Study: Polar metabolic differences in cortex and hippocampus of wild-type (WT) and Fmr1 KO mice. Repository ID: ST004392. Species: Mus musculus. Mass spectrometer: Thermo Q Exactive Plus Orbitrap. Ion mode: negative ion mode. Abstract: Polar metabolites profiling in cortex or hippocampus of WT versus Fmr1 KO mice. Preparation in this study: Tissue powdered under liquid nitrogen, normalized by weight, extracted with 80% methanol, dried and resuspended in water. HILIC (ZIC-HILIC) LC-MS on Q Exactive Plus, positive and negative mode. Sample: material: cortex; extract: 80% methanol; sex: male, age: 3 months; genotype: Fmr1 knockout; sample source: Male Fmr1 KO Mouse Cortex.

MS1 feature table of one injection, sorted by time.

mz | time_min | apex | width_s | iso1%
216.135 | 11.48 | 5.9e4 | 23 | -
399.010 | 11.50 | 7.6e4 | 20 | -
254.982 | 11.50 | 4.6e4 | 19 | -
117.091 | 11.50 | 3.2e4 | 9 | -
90.970 | 11.53 | 1.9e5 | 20 | -
122.035 | 11.53 | 7.2e4 | 13 | -
131.035 | 11.53 | 6.1e4 | 6 | -
162.066 | 11.53 | 4.8e4 | 12 | -
86.023 | 11.53 | 3.8e4 | 15 | -
137.035 | 11.53 | 3.5e4 | 22 | -
131.081 | 11.58 | 8.9e4 | 20 | -
152.926 | 11.58 | 3.6e4 | 80 | -
177.077 | 11.58 | 3.4e4 | 9 | -
131.035 | 11.60 | 1.2e5 | 7 | -
145.051 | 11.60 | 1.2e5 | 28 | -
133.051 | 11.60 | 6.7e4 | 17 | -
885.585 | 11.60 | 5.1e4 | 6 | -
189.077 | 11.60 | 4.6e4 | 9 | -
187.062 | 11.60 | 4.3e4 | 12 | -
107.024 | 11.60 | 4.1e4 | 15 | -
172.062 | 11.60 | 4.0e4 | 12 | -
173.046 | 11.60 | 4.0e4 | 9 | -
93.008 | 11.60 | 3.3e4 | 10 | -
198.078 | 11.60 | 3.2e4 | 6 | -
376.100 | 11.62 | 3.3e4 | 22 | 13
173.117 | 11.62 | 3.3e4 | 38 | -
140.071 | 11.62 | 3.1e4 | 55 | -
168.990 | 11.65 | 2.2e5 | 22 | -
422.088 | 11.65 | 1.7e5 | 16 | -
480.931 | 11.65 | 5.9e4 | 21 | -
922.570 | 11.65 | 5.7e4 | 9 | -
496.933 | 11.65 | 3.1e4 | 22 | 17
382.953 | 11.65 | 6.7e4 | 16 | -
272.089 | 11.65 | 4.6e4 | 40 | -
458.949 | 11.67 | 7.6e4 | 18 | -
338.049 | 11.67 | 6.3e4 | 26 | 18
107.043 | 11.67 | 5.2e4 | 19 | -
436.967 | 11.67 | 4.4e4 | 17 | -
259.022 | 11.70 | 2.2e5 | 23 | 7
416.966 | 11.70 | 9.0e4 | 16 | 15
678.985 | 11.70 | 6.3e4 | 10 | 14
398.956 | 11.70 | 4.5e4 | 16 | 12
177.077 | 11.70 | 4.1e4 | 9 | -
464.098 | 11.70 | 3.9e4 | 14 | 15
99.019 | 11.70 | 3.1e4 | 7 | -
241.012 | 11.70 | 6.1e4 | 16 | -
236.903 | 11.70 | 4.4e4 | 46 | -
376.945 | 11.72 | 4.8e4 | 15 | -
174.946 | 11.75 | 2.5e5 | 66 | -
478.922 | 11.75 | 3.5e4 | 20 | -
404.131 | 11.75 | 3.3e5 | 16 | -
254.913 | 11.75 | 6.1e4 | 42 | -
223.001 | 11.75 | 3.5e4 | 13 | -
107.035 | 11.77 | 2.4e5 | 6 | -
159.985 | 11.77 | 5.9e4 | 16 | -
213.143 | 11.77 | 3.2e4 | 16 | -
440.938 | 11.77 | 3.8e4 | 17 | -
418.956 | 11.79 | 1.1e5 | 24 | -
252.924 | 11.79 | 9.6e4 | 54 | -
405.135 | 11.79 | 5.5e4 | 16 | -
342.960 | 11.80 | 8.6e4 | 17 | 6
312.891 | 11.80 | 6.7e4 | 36 | -
234.913 | 11.82 | 1.6e5 | 45 | -
390.116 | 11.82 | 1.2e5 | 19 | -
130.086 | 11.84 | 2.3e5 | 23 | -
146.081 | 11.84 | 3.3e4 | 22 | -
201.113 | 11.84 | 3.1e4 | 28 | -
304.061 | 11.87 | 1.5e5 | 15 | -
216.928 | 11.87 | 7.1e4 | 103 | -
308.073 | 11.87 | 5.2e4 | 113 | -
159.113 | 11.89 | 1.1e5 | 19 | -
254.991 | 11.89 | 1.1e5 | 16 | -
175.043 | 11.89 | 4.2e4 | 90 | -
85.028 | 11.92 | 2.7e5 | 9 | -
131.035 | 11.92 | 1.2e5 | 9 | -
136.948 | 11.92 | 4.6e4 | 80 | -
114.018 | 11.92 | 3.2e4 | 28 | -
132.867 | 11.96 | 7.2e4 | 29 | -
123.901 | 11.96 | 4.7e4 | 54 | -
126.055 | 11.96 | 3.6e4 | 68 | -
113.023 | 11.99 | 3.1e4 | 54 | -
85.028 | 12.01 | 3.0e5 | 6 | -
134.864 | 12.01 | 4.5e4 | 35 | -
580.031 | 12.02 | 8.1e4 | 18 | 29
543.969 | 12.02 | 3.5e4 | 22 | -
204.033 | 12.04 | 8.5e4 | 28 | -
248.023 | 12.04 | 8.0e4 | 23 | -
601.011 | 12.04 | 4.1e4 | 16 | 29
120.995 | 12.04 | 3.3e4 | 9 | -
543.953 | 12.06 | 1.0e5 | 20 | 29
133.040 | 12.09 | 3.9e4 | 6 | -
145.051 | 12.11 | 2.5e5 | 6 | -
122.035 | 12.11 | 1.7e5 | 4 | -
131.035 | 12.11 | 1.6e5 | 6 | -
136.051 | 12.11 | 1.5e5 | 6 | -
82.028 | 12.11 | 1.5e5 | 124 | -
91.029 | 12.11 | 1.4e5 | 16 | -
134.035 | 12.11 | 1.3e5 | 6 | -
157.051 | 12.11 | 1.1e5 | 4 | -
133.051 | 12.11 | 9.9e4 | 6 | -
124.050 | 12.11 | 8.2e4 | 4 | -
107.024 | 12.11 | 7.3e4 | 6 | -
522.987 | 12.11 | 6.8e4 | 20 | -
149.046 | 12.11 | 6.3e4 | 4 | -
147.067 | 12.11 | 6.1e4 | 6 | -
95.024 | 12.11 | 6.0e4 | 4 | -
160.051 | 12.11 | 5.7e4 | 6 | -
125.034 | 12.11 | 5.6e4 | 4 | -
172.062 | 12.11 | 5.6e4 | 6 | -
189.077 | 12.11 | 5.4e4 | 6 | -
93.008 | 12.11 | 5.4e4 | 6 | -
187.062 | 12.11 | 4.8e4 | 6 | -
386.034 | 12.13 | 4.5e4 | 16 | -
152.926 | 12.13 | 4.2e4 | 42 | -
220.899 | 12.13 | 3.6e4 | 34 | -
162.959 | 12.16 | 4.8e4 | 25 | -
294.029 | 12.18 | 3.5e4 | 12 | -
202.942 | 12.21 | 3.4e4 | 87 | -
131.035 | 12.23 | 7.2e4 | 6 | -
118.950 | 12.23 | 5.8e4 | 80 | -
176.941 | 12.23 | 4.5e4 | 45 | -
485.199 | 12.23 | 4.2e4 | 19 | 18
114.018 | 12.23 | 3.2e4 | 13 | -
158.943 | 12.26 | 7.2e4 | 45 | -
162.959 | 12.26 | 6.6e4 | 16 | -
196.928 | 12.26 | 4.8e4 | 44 | -
192.919 | 12.26 | 4.7e4 | 44 | -
286.912 | 12.26 | 3.1e4 | 19 | -
323.146 | 12.28 | 8.2e4 | 17 | -
224.915 | 12.28 | 5.5e4 | 39 | -
328.059 | 12.28 | 5.1e4 | 216 | -
228.932 | 12.31 | 3.3e4 | 26 | -
121.051 | 12.33 | 1.6e5 | 9 | -
120.056 | 12.33 | 1.4e5 | 12 | -
157.051 | 12.33 | 1.3e5 | 12 | -
133.051 | 12.33 | 1.1e5 | 12 | -
105.045 | 12.33 | 1.1e5 | 13 | -
175.062 | 12.33 | 9.3e4 | 10 | -
147.067 | 12.33 | 7.7e4 | 13 | -
186.078 | 12.33 | 7.7e4 | 13 | -
239.871 | 12.33 | 7.3e4 | 33 | -
187.062 | 12.33 | 7.0e4 | 9 | -
160.051 | 12.33 | 5.9e4 | 9 | -
149.046 | 12.33 | 5.6e4 | 10 | -
202.073 | 12.33 | 5.1e4 | 13 | -
177.077 | 12.33 | 4.9e4 | 13 | -
146.071 | 12.33 | 4.7e4 | 15 | -
133.040 | 12.33 | 4.6e4 | 12 | -
198.917 | 12.33 | 4.3e4 | 63 | -
190.073 | 12.33 | 4.2e4 | 7 | -
156.056 | 12.33 | 4.0e4 | 6 | -
222.915 | 12.33 | 3.8e4 | 13 | -
180.957 | 12.33 | 3.7e4 | 39 | -
214.073 | 12.33 | 3.7e4 | 9 | -
135.055 | 12.33 | 3.6e4 | 12 | -
127.050 | 12.33 | 3.4e4 | 12 | -
228.089 | 12.33 | 3.4e4 | 23 | -
164.046 | 12.33 | 3.4e4 | 6 | -
225.089 | 12.33 | 3.2e4 | 9 | -
145.051 | 12.35 | 2.0e5 | 13 | -
131.035 | 12.35 | 1.5e5 | 7 | -
130.040 | 12.35 | 1.3e5 | 7 | -
237.871 | 12.35 | 1.3e5 | 36 | -
107.024 | 12.35 | 8.3e4 | 10 | -
189.077 | 12.35 | 7.5e4 | 16 | -
172.062 | 12.35 | 6.2e4 | 12 | -
95.024 | 12.35 | 5.7e4 | 17 | -
198.078 | 12.35 | 5.2e4 | 7 | -
93.008 | 12.35 | 5.2e4 | 16 | -
173.046 | 12.35 | 5.1e4 | 7 | -
144.056 | 12.35 | 5.1e4 | 12 | -
116.024 | 12.35 | 4.5e4 | 9 | -
189.003 | 12.35 | 4.4e4 | 16 | -
146.035 | 12.35 | 4.2e4 | 7 | -
119.024 | 12.35 | 4.2e4 | 15 | -
216.089 | 12.35 | 3.9e4 | 15 | -
184.062 | 12.35 | 3.9e4 | 9 | -
201.077 | 12.35 | 3.8e4 | 12 | -
110.999 | 12.35 | 3.4e4 | 143 | -
159.893 | 12.35 | 3.1e4 | 31 | -
128.034 | 12.38 | 2.7e5 | 67 | -
240.871 | 12.38 | 1.9e5 | 39 | -
130.086 | 12.38 | 1.8e5 | 33 | -
97.039 | 12.38 | 3.4e4 | 25 | -
315.849 | 12.38 | 3.1e4 | 29 | -
238.870 | 12.38 | 1.3e5 | 35 | -
234.872 | 12.40 | 1.3e5 | 38 | -
236.870 | 12.43 | 8.0e4 | 33 | -
242.873 | 12.43 | 7.7e4 | 32 | -
204.913 | 12.43 | 3.6e4 | 57 | -
286.057 | 12.43 | 3.5e4 | 16 | -
316.848 | 12.43 | 3.1e4 | 32 | -
131.035 | 12.45 | 8.1e4 | 6 | -
162.892 | 12.45 | 4.7e4 | 36 | -
160.892 | 12.45 | 3.4e4 | 25 | -
318.848 | 12.47 | 4.3e4 | 32 | -
124.006 | 12.50 | 2.4e5 | 135 | -
103.058 | 12.50 | 3.1e4 | 20 | -
230.151 | 12.52 | 1.0e5 | 21 | 15
110.023 | 12.55 | 2.2e5 | 10 | -
